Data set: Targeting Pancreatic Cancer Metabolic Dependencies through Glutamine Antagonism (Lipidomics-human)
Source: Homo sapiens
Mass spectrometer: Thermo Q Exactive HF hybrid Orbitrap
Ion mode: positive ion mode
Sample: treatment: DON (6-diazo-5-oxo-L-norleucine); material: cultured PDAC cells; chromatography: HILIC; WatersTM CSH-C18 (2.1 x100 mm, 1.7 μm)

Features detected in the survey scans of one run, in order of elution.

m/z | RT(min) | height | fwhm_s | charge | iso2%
98.010 | 19.86 | 2.7e4 | 15 | - | -
321.900 | 19.89 | 2.5e4 | 492 | - | -
206.934 | 19.91 | 2.5e4 | 446 | - | -
337.898 | 19.98 | 9.5e4 | 18 | - | -
121.511 | 20.05 | 2.7e4 | 28 | - | -
77.742 | 20.05 | 2.3e4 | 15 | - | -
121.467 | 20.24 | 2.5e4 | 11 | - | -
175.162 | 20.28 | 3.3e4 | 21 | - | -
175.077 | 20.35 | 4.7e4 | 21 | - | -
188.923 | 20.35 | 3.0e4 | 235 | - | -
123.016 | 20.35 | 2.8e4 | 69 | - | -
121.508 | 20.35 | 2.6e4 | 5 | - | -
184.130 | 20.37 | 5.8e4 | 18 | - | -
77.762 | 20.37 | 2.5e4 | 10 | - | -
77.739 | 20.37 | 2.5e4 | 7 | - | -
158.093 | 20.40 | 3.0e4 | 21 | - | -
82.015 | 20.42 | 1.8e5 | 516 | - | -
176.116 | 20.42 | 4.1e4 | 21 | - | -
130.098 | 20.42 | 4.0e4 | 41 | - | -
218.984 | 20.42 | 3.1e4 | 166 | - | -
219.109 | 20.42 | 2.5e4 | 23 | - | -
77.763 | 20.42 | 2.4e4 | 12 | - | -
229.117 | 20.44 | 3.8e4 | 19 | - | -
121.509 | 20.44 | 2.7e4 | 34 | - | -
167.104 | 20.46 | 3.3e4 | 21 | - | -
77.742 | 20.49 | 2.4e4 | 8 | - | -
138.105 | 20.51 | 5.2e4 | 18 | - | -
77.740 | 20.53 | 2.3e4 | 18 | - | -
120.095 | 20.60 | 3.4e4 | 39 | - | -
121.510 | 20.60 | 2.3e4 | 17 | - | -
138.105 | 20.62 | 4.0e4 | 10 | - | -
112.087 | 20.69 | 5.6e4 | 69 | - | -
127.098 | 20.72 | 5.1e4 | 30 | - | -
121.465 | 20.72 | 3.1e4 | 34 | - | -
195.926 | 20.72 | 2.6e4 | 199 | - | -
77.762 | 20.72 | 2.3e4 | 8 | - | -
97.975 | 20.74 | 3.0e4 | 14 | - | -
212.040 | 20.74 | 2.8e4 | 11 | - | -
138.988 | 20.74 | 2.7e4 | 32 | - | -
121.508 | 20.74 | 2.6e4 | 14 | - | -
123.016 | 20.74 | 2.4e4 | 11 | - | -
136.103 | 20.76 | 7.7e4 | 32 | - | -
139.047 | 20.86 | 2.5e4 | 19 | - | -
121.465 | 20.88 | 2.6e4 | 26 | - | -
121.464 | 20.99 | 2.5e4 | 7 | - | -
245.927 | 21.06 | 2.9e4 | 237 | - | -
139.047 | 21.09 | 2.8e4 | 123 | - | -
123.065 | 21.09 | 2.6e4 | 39 | - | -
147.984 | 21.11 | 2.6e4 | 199 | - | -
204.901 | 21.13 | 6.0e4 | 447 | - | -
145.013 | 21.13 | 2.3e4 | 101 | - | -
211.952 | 21.16 | 4.8e4 | 326 | - | -
212.152 | 21.16 | 3.1e4 | 44 | - | -
98.010 | 21.16 | 3.0e4 | 46 | - | -
173.993 | 21.16 | 2.7e4 | 192 | - | -
188.176 | 21.16 | 2.4e4 | 126 | - | -
121.510 | 21.20 | 2.7e4 | 13 | - | -
212.040 | 21.29 | 3.1e4 | 50 | - | -
97.975 | 21.29 | 2.8e4 | 19 | - | -
123.016 | 21.29 | 2.5e4 | 50 | - | -
77.762 | 21.29 | 2.3e4 | 8 | - | -
121.507 | 21.32 | 2.6e4 | 7 | - | -
121.508 | 21.36 | 2.5e4 | 21 | - | -
98.010 | 21.39 | 2.8e4 | 17 | - | -
123.066 | 21.39 | 2.5e4 | 21 | - | -
121.463 | 21.62 | 2.6e4 | 8 | - | -
212.150 | 21.66 | 3.4e4 | 44 | - | -
121.464 | 21.66 | 2.5e4 | 8 | - | -
124.956 | 21.80 | 2.5e4 | 217 | - | -
98.010 | 21.85 | 2.7e4 | 18 | - | -
123.066 | 21.85 | 2.3e4 | 18 | - | -
121.508 | 21.87 | 2.7e4 | 24 | - | -
121.463 | 21.87 | 2.6e4 | 14 | - | -
121.463 | 22.10 | 2.6e4 | 11 | - | -
77.761 | 22.15 | 2.3e4 | 7 | - | -
212.039 | 22.20 | 3.1e4 | 33 | - | -
123.016 | 22.20 | 2.5e4 | 62 | - | -
188.176 | 22.20 | 2.3e4 | 83 | - | -
97.974 | 22.22 | 3.1e4 | 36 | - | -
138.988 | 22.22 | 2.7e4 | 91 | - | -
121.508 | 22.31 | 2.5e4 | 11 | - | -
75.101 | 22.43 | 6.0e4 | 112 | - | -
279.093 | 22.43 | 4.9e4 | 416 | 1 | -
77.762 | 22.43 | 2.4e4 | 15 | - | -
218.984 | 22.47 | 2.3e4 | 87 | - | -
111.092 | 22.50 | 1.2e5 | 24 | - | -
139.123 | 22.50 | 2.6e4 | 24 | - | -
113.108 | 22.52 | 7.5e4 | 112 | - | -
143.049 | 22.54 | 3.9e4 | 221 | - | -
212.039 | 22.61 | 3.4e4 | 25 | - | -
123.016 | 22.61 | 2.6e4 | 26 | - | -
144.951 | 22.61 | 2.3e4 | 24 | - | -
121.507 | 22.68 | 2.6e4 | 8 | - | -
98.010 | 22.73 | 2.9e4 | 15 | - | -
123.016 | 22.75 | 2.6e4 | 22 | - | -
121.505 | 22.89 | 2.3e4 | 10 | - | -
116.002 | 22.93 | 1.7e5 | 576 | - | -
125.954 | 22.93 | 1.3e5 | 742 | - | -
121.462 | 22.93 | 2.6e4 | 21 | - | -
138.989 | 22.93 | 2.4e4 | 25 | - | -
100.025 | 22.96 | 1.4e5 | 507 | 1 | -
121.505 | 22.98 | 2.6e4 | 7 | - | -
212.151 | 23.00 | 3.4e4 | 54 | - | -
98.009 | 23.00 | 3.2e4 | 46 | - | -
123.065 | 23.00 | 2.5e4 | 53 | - | -
235.913 | 23.03 | 5.5e4 | 251 | - | -
97.974 | 23.03 | 3.0e4 | 46 | - | -
121.462 | 23.07 | 2.6e4 | 18 | - | -
97.975 | 23.12 | 3.1e4 | 39 | - | -
138.988 | 23.12 | 2.7e4 | 26 | - | -
121.506 | 23.12 | 2.5e4 | 13 | - | -
143.011 | 23.19 | 3.6e4 | 10 | - | -
130.159 | 23.21 | 1.6e5 | 579 | - | -
121.509 | 23.21 | 2.3e4 | 15 | - | -
162.009 | 23.28 | 4.4e4 | 205 | - | -
382.315 | 23.28 | 4.0e4 | 373 | - | -
123.016 | 23.30 | 2.3e4 | 15 | - | -
121.463 | 23.35 | 2.6e4 | 10 | - | -
170.925 | 23.37 | 1.0e5 | 292 | - | -
211.952 | 23.40 | 4.0e4 | 181 | - | -
121.461 | 23.40 | 2.5e4 | 12 | - | -
121.506 | 23.44 | 2.5e4 | 11 | - | -
212.040 | 23.51 | 3.2e4 | 53 | - | -
138.989 | 23.51 | 2.5e4 | 29 | - | -
121.461 | 23.58 | 2.5e4 | 7 | - | -
143.011 | 23.60 | 4.0e4 | 30 | - | -
145.986 | 23.63 | 6.5e4 | 584 | - | -
233.915 | 23.63 | 6.0e4 | 349 | - | -
212.151 | 23.63 | 3.1e4 | 44 | - | -
98.010 | 23.63 | 3.0e4 | 46 | - | -
139.048 | 23.63 | 2.6e4 | 44 | - | -
123.066 | 23.63 | 2.6e4 | 29 | - | -
121.462 | 23.63 | 2.6e4 | 14 | - | -
145.014 | 23.63 | 2.4e4 | 35 | - | -
121.504 | 23.65 | 2.6e4 | 13 | - | -
220.919 | 23.74 | 5.8e4 | 82 | 1 | -
236.897 | 23.77 | 1.2e5 | 76 | - | -
224.914 | 23.90 | 3.1e4 | 29 | - | -
145.013 | 23.90 | 2.3e4 | 12 | - | -
119.040 | 23.93 | 6.5e4 | 146 | - | -
181.939 | 23.93 | 2.4e4 | 32 | - | -
97.974 | 24.13 | 2.7e4 | 22 | - | -
203.170 | 24.13 | 2.4e4 | 30 | - | -
203.275 | 24.18 | 2.4e4 | 44 | - | -
121.461 | 24.25 | 2.6e4 | 28 | - | -
121.505 | 24.25 | 2.5e4 | 8 | - | -
265.144 | 24.27 | 6.8e4 | 75 | - | -
179.035 | 24.27 | 3.6e4 | 70 | - | -
116.082 | 24.27 | 2.7e4 | 27 | - | -
212.040 | 24.27 | 2.5e4 | 17 | - | -
267.143 | 24.27 | 2.4e4 | 106 | - | -
97.974 | 24.29 | 2.6e4 | 10 | - | -
203.171 | 24.29 | 2.5e4 | 10 | - | -
302.868 | 24.32 | 5.9e4 | 57 | - | -
260.912 | 24.32 | 5.2e4 | 57 | 1 | -
120.024 | 24.34 | 5.7e4 | 135 | - | -
368.840 | 24.34 | 3.0e4 | 43 | - | -
434.811 | 24.39 | 2.7e4 | 23 | - | -
128.980 | 24.46 | 6.9e4 | 7 | - | -
250.051 | 24.49 | 1.2e5 | 16 | - | -
121.966 | 24.49 | 6.3e4 | 254 | - | -
123.965 | 24.49 | 2.9e4 | 152 | - | -
77.760 | 24.66 | 6.6e4 | 15 | - | -
203.275 | 24.66 | 3.3e4 | 58 | - | -
175.119 | 24.68 | 5.0e4 | 64 | - | -
77.725 | 24.68 | 4.6e4 | 25 | - | -
549.800 | 24.70 | 3.4e4 | 11 | - | -
84.964 | 24.70 | 2.6e4 | 10 | - | -
121.503 | 24.72 | 7.5e4 | 15 | - | -
256.059 | 24.72 | 7.4e4 | 37 | - | -
121.438 | 24.72 | 6.2e4 | 11 | - | -
147.984 | 24.72 | 3.7e4 | 24 | - | -
362.022 | 24.72 | 2.3e4 | 34 | - | -
217.104 | 24.75 | 4.5e4 | 32 | - | -
294.905 | 24.75 | 3.5e4 | 24 | - | -
77.737 | 24.77 | 1.1e5 | 10 | - | -
168.985 | 24.77 | 9.0e4 | 25 | - | -
77.771 | 24.77 | 6.1e4 | 11 | - | -
130.142 | 24.77 | 4.0e4 | 33 | - | -
463.833 | 24.77 | 3.6e4 | 35 | - | -
158.154 | 24.77 | 3.2e4 | 11 | - | -
121.455 | 24.77 | 2.8e4 | 17 | - | -
410.851 | 24.77 | 2.8e4 | 21 | - | -
645.808 | 24.77 | 2.7e4 | 17 | - | -
77.760 | 24.79 | 1.4e5 | 7 | - | -
121.482 | 24.79 | 1.1e5 | 13 | - | -
274.826 | 24.79 | 1.1e5 | 17 | - | -
485.935 | 24.79 | 8.1e4 | 11 | - | -
359.239 | 24.79 | 7.7e4 | 55 | 1 | -
413.859 | 24.79 | 7.6e4 | 17 | - | -
612.837 | 24.79 | 5.6e4 | 23 | - | -
77.736 | 24.79 | 5.3e4 | 10 | - | -
121.480 | 24.79 | 4.9e4 | 10 | - | -
128.608 | 24.79 | 4.6e4 | 22 | - | -
206.914 | 24.79 | 4.5e4 | 22 | - | -
550.836 | 24.79 | 4.2e4 | 12 | - | -
129.301 | 24.79 | 4.2e4 | 21 | - | -
213.036 | 24.79 | 4.0e4 | 23 | - | -
528.855 | 24.79 | 3.7e4 | 12 | - | -
418.846 | 24.79 | 3.4e4 | 20 | - | -
